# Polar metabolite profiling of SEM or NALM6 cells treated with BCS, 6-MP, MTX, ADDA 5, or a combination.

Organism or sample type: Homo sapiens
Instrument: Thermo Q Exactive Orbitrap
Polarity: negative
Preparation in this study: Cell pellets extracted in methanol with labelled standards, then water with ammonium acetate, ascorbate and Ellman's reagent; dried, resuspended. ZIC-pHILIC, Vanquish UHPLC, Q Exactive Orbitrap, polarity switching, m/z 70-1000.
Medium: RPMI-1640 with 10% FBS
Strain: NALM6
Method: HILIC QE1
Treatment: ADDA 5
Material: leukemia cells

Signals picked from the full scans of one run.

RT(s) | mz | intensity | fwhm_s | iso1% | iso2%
426 | 276.988 | 1.1e6 | 4 | - | -
426 | 426.938 | 1.1e6 | 3 | - | -
426 | 357.058 | 1.1e6 | 4 | - | -
426 | 304.036 | 1.1e6 | 4 | - | -
426 | 247.046 | 1.0e6 | 4 | - | -
426 | 391.034 | 1.0e6 | 4 | - | -
426 | 303.034 | 9.9e5 | 4 | - | -
426 | 403.897 | 9.9e5 | 4 | - | -
426 | 319.048 | 9.1e5 | 4 | - | -
426 | 336.021 | 9.0e5 | 4 | - | -
426 | 235.046 | 8.6e5 | 4 | - | -
426 | 331.029 | 8.5e5 | 4 | - | -
426 | 332.031 | 8.3e5 | 4 | - | -
426 | 249.026 | 8.3e5 | 4 | - | -
426 | 349.023 | 8.2e5 | 4 | - | -
426 | 310.999 | 7.9e5 | 4 | - | -
426 | 230.067 | 7.5e5 | 4 | - | -
426 | 380.987 | 7.4e5 | 4 | - | -
426 | 279.038 | 7.3e5 | 4 | - | -
426 | 239.004 | 6.9e5 | 4 | - | -
426 | 263.041 | 6.7e5 | 4 | - | -
426 | 228.993 | 6.6e5 | 2 | - | -
426 | 563.950 | 6.5e5 | 5 | - | -
426 | 291.072 | 6.1e5 | 4 | - | -
426 | 371.047 | 6.1e5 | 5 | - | -
426 | 293.176 | 5.9e5 | 3 | - | -
426 | 380.053 | 5.7e5 | 4 | - | -
426 | 350.054 | 5.7e5 | 4 | - | -
426 | 245.031 | 5.5e5 | 4 | - | -
426 | 267.009 | 5.4e5 | 4 | - | -
426 | 373.948 | 5.2e5 | 5 | - | -
426 | 248.974 | 5.0e5 | 4 | - | -
426 | 249.043 | 4.8e5 | 4 | - | -
426 | 275.042 | 4.6e5 | 4 | - | -
426 | 295.885 | 4.5e5 | 4 | - | -
426 | 378.049 | 4.5e5 | 4 | - | -
426 | 330.047 | 4.5e5 | 8 | - | -
426 | 259.057 | 4.4e5 | 11 | - | -
426 | 352.057 | 4.3e5 | 4 | - | -
426 | 346.031 | 4.3e5 | 2 | - | -
426 | 274.058 | 4.0e5 | 4 | - | -
426 | 405.068 | 4.0e5 | 4 | - | -
426 | 311.063 | 4.0e5 | 6 | - | -
426 | 393.050 | 4.0e5 | 5 | - | -
426 | 405.895 | 4.0e5 | 5 | - | -
429 | 283.265 | 7.0e5 | 4 | - | -
430 | 317.033 | 5.3e6 | 3 | - | -
430 | 289.038 | 4.9e6 | 3 | 12 | -
430 | 158.994 | 4.6e6 | 10 | - | -
430 | 333.028 | 4.4e6 | 3 | - | -
430 | 379.033 | 4.3e6 | 3 | - | -
430 | 350.042 | 3.8e6 | 3 | - | -
430 | 362.042 | 3.8e6 | 3 | - | -
430 | 305.016 | 3.3e6 | 3 | - | -
430 | 364.992 | 3.2e6 | 3 | - | -
430 | 391.033 | 3.2e6 | 3 | - | -
430 | 305.033 | 3.1e6 | 3 | 9 | -
430 | 320.063 | 3.0e6 | 5 | 13 | -
430 | 353.054 | 2.8e6 | 3 | - | -
430 | 381.049 | 2.6e6 | 3 | - | -
430 | 259.985 | 2.5e6 | 4 | - | -
430 | 367.033 | 2.3e6 | 3 | - | -
430 | 229.977 | 2.0e6 | 3 | - | -
430 | 349.023 | 1.7e6 | 3 | - | -
430 | 322.047 | 1.7e6 | 3 | - | -
430 | 222.992 | 1.5e6 | 3 | - | -
430 | 199.991 | 1.5e6 | 14 | - | -
430 | 316.036 | 1.4e6 | 8 | - | -
430 | 321.047 | 1.4e6 | 4 | - | -
430 | 365.054 | 1.4e6 | 3 | - | -
430 | 144.967 | 1.4e6 | 8 | - | -
430 | 315.017 | 1.4e6 | 3 | - | -
430 | 426.938 | 1.3e6 | 4 | - | -
430 | 280.057 | 1.3e6 | 4 | - | -
430 | 288.041 | 1.2e6 | 3 | - | -
430 | 291.053 | 1.2e6 | 4 | - | -
430 | 355.053 | 1.1e6 | 8 | - | -
430 | 332.032 | 1.1e6 | 3 | - | -
430 | 184.025 | 1.0e6 | 8 | - | -
430 | 357.058 | 9.9e5 | 3 | 34 | -
430 | 235.046 | 8.4e5 | 4 | - | -
430 | 380.987 | 8.1e5 | 3 | - | -
430 | 319.049 | 8.0e5 | 3 | - | -
430 | 279.036 | 7.3e5 | 5 | - | -
430 | 378.049 | 7.0e5 | 9 | - | -
430 | 263.023 | 6.8e5 | 5 | - | -
430 | 304.037 | 6.7e5 | 4 | - | -
430 | 260.993 | 6.6e5 | 4 | - | -
430 | 340.968 | 6.6e5 | 6 | - | -
430 | 449.106 | 6.5e5 | 4 | - | -
430 | 277.038 | 6.5e5 | 4 | - | -
430 | 311.062 | 6.2e5 | 3 | - | -
430 | 289.021 | 6.1e5 | 8 | - | -
430 | 341.019 | 6.1e5 | 5 | - | -
430 | 403.897 | 6.0e5 | 5 | - | -
430 | 319.031 | 6.0e5 | 5 | - | -
430 | 275.014 | 5.8e5 | 5 | - | -
430 | 365.018 | 5.8e5 | 5 | - | -
430 | 369.014 | 5.6e5 | 4 | - | -
430 | 338.062 | 5.4e5 | 4 | - | -
430 | 248.974 | 5.3e5 | 4 | - | -
430 | 423.060 | 5.2e5 | 5 | - | -
430 | 364.058 | 5.2e5 | 5 | - | -
430 | 242.177 | 5.2e5 | 6 | - | -
430 | 405.895 | 5.2e5 | 5 | - | -
430 | 437.075 | 5.2e5 | 5 | - | -
430 | 291.009 | 5.1e5 | 7 | - | -
430 | 367.015 | 5.1e5 | 5 | - | -
430 | 510.017 | 5.0e5 | 5 | - | -
430 | 563.949 | 5.0e5 | 5 | - | -
430 | 274.058 | 4.9e5 | 5 | - | -
430 | 91.728 | 4.5e5 | 6 | - | -
430 | 339.039 | 4.4e5 | 5 | - | -
430 | 334.058 | 4.3e5 | 5 | - | -
430 | 377.018 | 4.3e5 | 5 | - | -
430 | 330.047 | 4.2e5 | 4 | - | -
430 | 393.049 | 4.2e5 | 5 | - | -
430 | 249.043 | 4.0e5 | 5 | - | -
432 | 145.007 | 4.7e6 | 10 | - | -
432 | 192.023 | 2.4e6 | 6 | - | -
432 | 85.030 | 1.7e6 | 8 | - | -
432 | 116.983 | 1.5e6 | 6 | - | -
432 | 83.014 | 1.1e6 | 11 | - | -
434 | 71.014 | 4.4e6 | 8 | - | -
434 | 320.063 | 3.1e6 | 5 | - | -
434 | 350.042 | 2.6e6 | 6 | - | -
434 | 364.992 | 2.3e6 | 5 | - | -
434 | 313.018 | 1.7e6 | 10 | 34 | -
434 | 88.988 | 1.6e6 | 10 | - | -
434 | 147.021 | 1.2e6 | 8 | - | -
434 | 316.068 | 1.2e6 | 10 | 16 | -
434 | 196.986 | 1.2e6 | 6 | - | -
434 | 130.023 | 1.1e6 | 10 | - | -
434 | 202.036 | 8.9e5 | 10 | - | -
434 | 160.025 | 8.5e5 | 13 | - | -
434 | 166.015 | 8.3e5 | 40 | - | -
434 | 397.043 | 8.1e5 | 9 | - | -
434 | 144.002 | 8.1e5 | 6 | - | -
434 | 586.993 | 6.8e5 | 6 | - | -
434 | 335.074 | 6.4e5 | 4 | - | -
434 | 380.053 | 6.1e5 | 9 | - | -
434 | 380.065 | 5.8e5 | 5 | - | -
434 | 259.058 | 5.8e5 | 4 | - | -
434 | 350.054 | 5.3e5 | 10 | - | -
434 | 197.003 | 5.3e5 | 90 | - | -
434 | 293.052 | 5.2e5 | 6 | - | -
434 | 318.047 | 4.6e5 | 5 | - | -
434 | 274.001 | 4.1e5 | 5 | - | -
435 | 348.058 | 8.7e5 | 11 | - | -
435 | 317.033 | 5.4e6 | 6 | 14 | -
435 | 333.028 | 4.5e6 | 6 | 14 | -
435 | 362.042 | 4.5e6 | 5 | - | -
435 | 226.997 | 4.5e6 | 7 | - | -
435 | 299.022 | 3.0e6 | 5 | 14 | -
435 | 337.058 | 2.5e6 | 6 | 13 | 7
435 | 344.031 | 2.4e6 | 5 | - | -
435 | 154.999 | 2.4e6 | 14 | - | -
435 | 361.023 | 2.3e6 | 5 | 9 | -
435 | 315.017 | 2.2e6 | 5 | 10 | -
435 | 305.033 | 2.1e6 | 5 | - | -
435 | 259.985 | 2.0e6 | 5 | - | -
435 | 365.054 | 2.0e6 | 5 | - | -
435 | 349.023 | 2.0e6 | 6 | 10 | -
435 | 378.037 | 1.9e6 | 5 | - | -
435 | 307.031 | 1.9e6 | 9 | 8 | -
435 | 277.057 | 1.7e6 | 6 | - | -
435 | 382.966 | 1.6e6 | 9 | 15 | 14
435 | 245.972 | 1.4e6 | 3 | - | -
435 | 276.988 | 1.2e6 | 4 | - | -
435 | 249.026 | 1.2e6 | 6 | - | -
435 | 288.042 | 1.1e6 | 5 | - | -
435 | 297.006 | 1.0e6 | 6 | - | -
435 | 375.999 | 8.4e5 | 5 | - | -
435 | 451.055 | 7.7e5 | 13 | - | -
435 | 277.944 | 7.5e5 | 4 | - | -
435 | 302.053 | 7.4e5 | 5 | - | -
435 | 321.028 | 7.3e5 | 5 | - | -
435 | 360.027 | 7.3e5 | 5 | - | -
435 | 273.073 | 6.8e5 | 5 | - | -
435 | 292.068 | 6.8e5 | 9 | - | -
435 | 248.974 | 6.7e5 | 5 | - | -
435 | 231.051 | 6.4e5 | 5 | - | -
435 | 259.046 | 6.2e5 | 6 | - | -
435 | 435.060 | 5.7e5 | 4 | - | -
435 | 232.047 | 5.5e5 | 4 | - | -
435 | 360.039 | 5.3e5 | 5 | - | -
435 | 280.057 | 5.3e5 | 4 | - | -
435 | 234.062 | 5.1e5 | 6 | - | -
435 | 407.065 | 4.7e5 | 4 | - | -
435 | 348.026 | 4.6e5 | 5 | - | -
435 | 406.045 | 4.6e5 | 4 | - | -
435 | 540.988 | 4.5e5 | 4 | - | -
435 | 269.012 | 4.4e5 | 5 | - | -
435 | 394.044 | 4.3e5 | 5 | - | -
435 | 331.012 | 4.0e5 | 5 | - | -
435 | 261.967 | 4.0e5 | 11 | - | -
437 | 85.005 | 8.3e5 | 21 | - | -
438 | 245.972 | 6.7e5 | 8 | - | -
438 | 245.031 | 5.1e5 | 10 | - | -
440 | 145.009 | 6.0e6 | 8 | - | -
440 | 334.047 | 2.8e6 | 6 | - | -
440 | 136.033 | 1.3e6 | 8 | - | -
440 | 189.021 | 6.0e5 | 8 | - | -
440 | 362.994 | 5.0e5 | 6 | - | -
440 | 322.981 | 4.2e5 | 12 | - | -
440 | 102.020 | 3.9e5 | 10 | - | -
442 | 175.025 | 2.6e6 | 11 | - | -
442 | 320.063 | 2.0e6 | 14 | - | -
442 | 145.026 | 1.6e6 | 6 | - | -
443 | 363.039 | 6.2e6 | 8 | - | -
443 | 298.026 | 5.3e5 | 18 | - | -
443 | 409.044 | 1.7e6 | 4 | 14 | -
443 | 142.015 | 9.2e5 | 11 | - | -
443 | 202.973 | 9.1e5 | 10 | - | -
443 | 380.037 | 9.1e5 | 5 | 15 | -
443 | 229.977 | 8.8e5 | 14 | - | -
443 | 167.005 | 5.1e5 | 8 | - | -
443 | 204.970 | 5.0e5 | 8 | - | -
443 | 406.045 | 4.9e5 | 8 | - | -
443 | 198.005 | 4.9e5 | 10 | - | -
443 | 91.728 | 3.9e5 | 16 | - | -
445 | 178.976 | 1.4e6 | 10 | - | -
445 | 88.012 | 6.4e5 | 6 | - | -
445 | 139.999 | 6.3e5 | 24 | - | -
446 | 345.028 | 5.8e6 | 11 | - | -
446 | 390.037 | 4.6e6 | 6 | - | -
446 | 144.995 | 3.4e6 | 5 | - | -
446 | 208.986 | 3.3e6 | 11 | - | -
446 | 145.005 | 3.1e6 | 10 | - | -
446 | 98.967 | 2.6e6 | 8 | - | -
446 | 361.023 | 2.6e6 | 4 | 13 | -
446 | 209.031 | 2.4e6 | 8 | - | -
446 | 183.007 | 2.3e6 | 11 | - | -
446 | 378.037 | 2.3e6 | 4 | - | -
446 | 196.986 | 2.2e6 | 8 | - | -
446 | 283.988 | 1.8e6 | 6 | - | -
446 | 215.033 | 1.6e6 | 6 | - | -
446 | 140.983 | 1.6e6 | 11 | - | -
446 | 371.048 | 1.3e6 | 8 | 16 | -
446 | 179.020 | 1.3e6 | 10 | - | -
446 | 210.983 | 1.2e6 | 13 | - | -
446 | 269.880 | 1.1e6 | 4 | - | -
446 | 92.928 | 1.1e6 | 5 | - | -
446 | 402.118 | 9.8e5 | 8 | - | -
446 | 124.988 | 8.8e5 | 11 | - | -
446 | 118.051 | 8.2e5 | 13 | - | -
446 | 360.027 | 8.0e5 | 3 | - | -
446 | 349.023 | 7.9e5 | 3 | - | -
446 | 439.149 | 7.6e5 | 10 | 20 | -
446 | 214.013 | 7.3e5 | 8 | - | -
446 | 134.046 | 7.1e5 | 10 | - | -
446 | 405.069 | 6.9e5 | 4 | - | -
446 | 116.983 | 6.5e5 | 6 | - | -
446 | 162.041 | 6.4e5 | 10 | - | -
446 | 384.051 | 5.9e5 | 6 | 31 | -
446 | 293.052 | 5.6e5 | 10 | - | -
446 | 355.053 | 5.4e5 | 8 | - | -
446 | 377.018 | 5.3e5 | 4 | - | -
446 | 248.974 | 5.1e5 | 5 | - | -
446 | 86.001 | 4.9e5 | 8 | - | -
446 | 408.047 | 4.6e5 | 8 | - | -
446 | 174.041 | 4.4e5 | 10 | - | -
446 | 139.015 | 4.4e5 | 16 | - | -
446 | 401.057 | 4.0e5 | 6 | - | -
448 | 247.046 | 1.6e6 | 10 | 11 | -
448 | 271.877 | 5.3e5 | 6 | - | -
448 | 242.080 | 5.1e6 | 5 | - | -
448 | 364.058 | 4.2e6 | 5 | - | -
448 | 231.062 | 3.3e6 | 5 | 12 | 20
448 | 292.073 | 3.2e6 | 5 | - | -
448 | 353.054 | 3.0e6 | 4 | - | -
448 | 222.992 | 2.1e6 | 5 | - | -
448 | 231.051 | 2.0e6 | 6 | 9 | -
448 | 319.048 | 2.0e6 | 5 | - | -
448 | 294.070 | 1.4e6 | 5 | - | -
448 | 226.013 | 1.3e6 | 8 | - | -
448 | 382.966 | 1.3e6 | 6 | 15 | -
448 | 323.063 | 1.2e6 | 8 | 14 | -
448 | 367.058 | 7.4e5 | 4 | - | -
448 | 318.052 | 7.4e5 | 4 | - | -
448 | 244.023 | 5.9e5 | 6 | - | -
448 | 123.062 | 5.2e5 | 13 | - | -
448 | 423.060 | 5.0e5 | 8 | - | -
448 | 423.091 | 4.7e5 | 5 | - | -
448 | 334.078 | 4.2e5 | 5 | - | -
448 | 308.099 | 4.2e5 | 12 | - | -
448 | 379.069 | 4.0e5 | 10 | - | -
448 | 237.062 | 4.0e5 | 6 | - | -
448 | 234.062 | 3.9e5 | 6 | - | -
453 | 201.052 | 5.9e6 | 5 | - | -
453 | 242.080 | 4.3e6 | 4 | - | -
453 | 292.073 | 4.0e6 | 3 | 7 | -
453 | 383.048 | 3.5e6 | 4 | 15 | -
453 | 231.062 | 3.2e6 | 3 | - | -
453 | 311.063 | 3.1e6 | 4 | 11 | -
453 | 125.025 | 1.4e6 | 11 | - | -
453 | 257.982 | 1.2e6 | 4 | 18 | -
453 | 226.013 | 6.5e5 | 4 | - | -
453 | 309.047 | 5.5e5 | 4 | - | -
453 | 130.051 | 5.3e5 | 13 | - | -
459 | 242.080 | 4.8e6 | 4 | 12 | -
459 | 340.078 | 4.5e6 | 4 | 22 | 3
459 | 292.073 | 3.4e6 | 4 | - | -
459 | 145.019 | 2.1e6 | 10 | - | -
459 | 141.031 | 2.0e6 | 10 | - | -
459 | 183.007 | 1.8e6 | 10 | - | -
459 | 231.063 | 1.6e6 | 5 | 17 | -
459 | 323.063 | 1.5e6 | 3 | 12 | -
459 | 506.982 | 1.5e6 | 3 | - | -
459 | 305.052 | 1.3e6 | 4 | - | -
459 | 155.035 | 1.1e6 | 15 | - | -
459 | 422.144 | 1.0e6 | 4 | 5 | -
459 | 222.999 | 9.8e5 | 3 | - | -
459 | 349.999 | 8.3e5 | 3 | 3 | -
459 | 143.035 | 8.3e5 | 19 | - | -
459 | 409.100 | 8.0e5 | 3 | - | -
459 | 396.971 | 7.6e5 | 5 | - | -
459 | 140.983 | 7.3e5 | 10 | - | -
459 | 144.003 | 6.9e5 | 11 | - | -
459 | 284.042 | 6.5e5 | 3 | - | -
459 | 136.033 | 5.9e5 | 21 | - | -
459 | 353.071 | 5.7e5 | 3 | - | -
459 | 391.089 | 5.5e5 | 3 | - | -
459 | 185.004 | 5.4e5 | 10 | - | -
459 | 152.996 | 5.2e5 | 10 | - | -
459 | 118.051 | 5.1e5 | 10 | - | -
459 | 123.020 | 4.9e5 | 16 | - | -
459 | 280.029 | 4.8e5 | 3 | - | -
459 | 139.999 | 4.8e5 | 21 | - | -
459 | 273.073 | 4.7e5 | 4 | - | -
459 | 448.124 | 4.4e5 | 5 | - | -
459 | 237.062 | 4.3e5 | 4 | - | -
459 | 362.994 | 4.2e5 | 3 | - | -
459 | 402.118 | 4.2e5 | 3 | - | -
459 | 262.057 | 4.1e5 | 4 | - | -
459 | 375.086 | 4.1e5 | 4 | - | -
459 | 345.068 | 4.0e5 | 9 | - | -
459 | 256.096 | 4.0e5 | 3 | - | -
463 | 364.058 | 6.1e6 | 3 | - | -
463 | 163.025 | 5.5e6 | 21 | - | -
463 | 195.811 | 4.7e6 | 8 | - | -
463 | 337.059 | 4.6e6 | 3 | 11 | -
463 | 208.986 | 4.5e6 | 13 | 10 | 40
463 | 391.034 | 3.6e6 | 3 | - | -
463 | 335.044 | 3.6e6 | 3 | 14 | 103
463 | 214.997 | 3.4e6 | 10 | - | -
463 | 98.967 | 3.4e6 | 11 | - | -
463 | 199.805 | 3.3e6 | 8 | - | -
463 | 309.064 | 3.0e6 | 3 | - | -
463 | 307.048 | 3.0e6 | 3 | - | -
463 | 335.018 | 2.8e6 | 3 | - | -
463 | 383.065 | 2.7e6 | 3 | 10 | -
463 | 365.994 | 2.5e6 | 3 | - | -
463 | 160.842 | 2.4e6 | 6 | - | -
463 | 382.966 | 2.4e6 | 3 | 9 | 10
463 | 379.034 | 2.4e6 | 3 | 13 | 9
463 | 162.839 | 2.3e6 | 6 | - | -
463 | 179.020 | 2.3e6 | 11 | - | -
463 | 439.091 | 2.2e6 | 3 | 21 | -
463 | 71.014 | 2.2e6 | 11 | - | -
463 | 352.058 | 2.0e6 | 3 | - | -
463 | 125.025 | 2.0e6 | 19 | - | -
463 | 247.046 | 1.9e6 | 3 | - | -
463 | 383.048 | 1.9e6 | 3 | - | -
463 | 133.014 | 1.9e6 | 21 | - | -
463 | 291.073 | 1.8e6 | 6 | - | -
463 | 103.004 | 1.8e6 | 23 | - | -
463 | 139.985 | 1.8e6 | 10 | - | -
463 | 141.020 | 1.7e6 | 16 | - | -
463 | 132.868 | 1.6e6 | 8 | - | -
463 | 226.013 | 1.6e6 | 3 | - | -
463 | 191.037 | 1.6e6 | 8 | - | -
463 | 319.048 | 1.5e6 | 3 | - | -
463 | 562.954 | 1.5e6 | 3 | - | -
463 | 277.057 | 1.4e6 | 3 | - | -
463 | 215.056 | 1.4e6 | 11 | - | -
463 | 283.988 | 1.4e6 | 3 | - | -
463 | 215.033 | 1.4e6 | 11 | - | -
463 | 229.977 | 1.3e6 | 3 | - | -
463 | 269.015 | 1.3e6 | 3 | - | -
463 | 233.067 | 1.3e6 | 3 | - | -
463 | 158.994 | 1.2e6 | 10 | - | -
463 | 216.994 | 1.1e6 | 10 | - | -
463 | 484.020 | 1.1e6 | 3 | - | -
463 | 336.063 | 1.1e6 | 3 | - | -
463 | 235.046 | 1.1e6 | 3 | - | -
463 | 349.999 | 1.0e6 | 3 | - | -
463 | 134.865 | 1.0e6 | 10 | - | -
463 | 321.081 | 9.9e5 | 3 | - | -
463 | 426.938 | 9.6e5 | 3 | - | -
463 | 390.038 | 9.6e5 | 3 | - | -
463 | 276.073 | 9.6e5 | 3 | - | -
463 | 334.047 | 9.4e5 | 3 | - | -
463 | 249.062 | 9.1e5 | 3 | - | -
463 | 305.016 | 9.1e5 | 3 | - | -
463 | 578.950 | 9.1e5 | 3 | 37 | 22
463 | 231.052 | 9.0e5 | 3 | - | -
463 | 263.041 | 8.5e5 | 3 | - | -
463 | 130.981 | 8.4e5 | 8 | - | -
463 | 276.988 | 8.2e5 | 3 | - | -
